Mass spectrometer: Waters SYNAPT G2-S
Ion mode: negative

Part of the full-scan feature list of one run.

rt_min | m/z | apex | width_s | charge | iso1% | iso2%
10.05 | 821.405 | 4.8e3 | 12 | 1 | 50 | 16
10.07 | 502.292 | 2.1e4 | 5 | 1 | 24 | -
10.07 | 390.267 | 6.6e3 | 9 | 1 | 25 | -
10.07 | 593.301 | 5.9e3 | 9 | 1 | 35 | 10
10.07 | 751.364 | 5.8e3 | 11 | 1 | 46 | -
10.11 | 640.344 | 4.7e4 | 6 | 1 | 30 | 7
10.11 | 590.344 | 2.4e4 | 5 | 1 | 27 | -
10.11 | 530.324 | 1.2e4 | 5 | 1 | 31 | -
10.11 | 765.380 | 6.1e3 | 9 | 1 | 44 | 14
10.15 | 452.277 | 1.1e6 | 4 | 1 | 19 | 2
10.15 | 552.202 | 2.4e5 | 4 | 1 | 29 | 7
10.15 | 520.264 | 1.9e4 | 4 | 1 | 25 | -
10.15 | 862.430 | 1.0e4 | 86 | 1 | 67 | -
10.15 | 550.207 | 6.6e3 | 4 | - | - | -
10.16 | 947.606 | 3.8e4 | 3 | 1 | 44 | -
10.16 | 255.233 | 2.8e4 | 7 | 1 | 15 | 2
10.16 | 578.217 | 8.0e3 | 4 | 1 | 39 | 12
10.18 | 478.292 | 9.2e4 | 4 | 1 | 22 | -
10.18 | 643.316 | 1.9e4 | 7 | 1 | 34 | 11
10.18 | 973.622 | 8.3e3 | 4 | - | - | -
10.18 | 281.248 | 6.8e3 | 6 | - | - | -
10.20 | 540.329 | 9.5e5 | 4 | 1 | 23 | 4
10.20 | 480.308 | 5.9e5 | 4 | 1 | 21 | 3
10.20 | 612.259 | 3.8e4 | 4 | 1 | 33 | 10
10.20 | 1035.658 | 2.1e4 | 4 | 1 | 52 | -
10.20 | 953.590 | 5.3e3 | 81 | - | - | -
10.20 | 530.301 | 4.9e3 | 4 | - | - | -
10.20 | 793.410 | 3.6e3 | 10 | 1 | 54 | 18
10.22 | 608.316 | 3.5e3 | 7 | 1 | 30 | -
10.23 | 566.344 | 8.9e4 | 5 | 1 | 25 | -
10.23 | 506.324 | 3.9e4 | 5 | 1 | 26 | -
10.23 | 610.334 | 1.2e4 | 6 | 1 | 30 | -
10.23 | 638.274 | 7.4e3 | 5 | 1 | 42 | -
10.25 | 528.308 | 9.6e3 | 4 | 1 | 28 | -
10.31 | 379.315 | 1.4e5 | 3 | 1 | 21 | -
10.31 | 447.302 | 1.2e4 | 3 | - | - | -
10.31 | 425.320 | 7.0e3 | 3 | - | - | -
10.31 | 1137.875 | 5.6e3 | 3 | - | - | -
10.33 | 619.317 | 3.9e4 | 8 | 1 | 31 | 11
10.33 | 888.446 | 9.0e3 | 50 | 1 | 67 | -
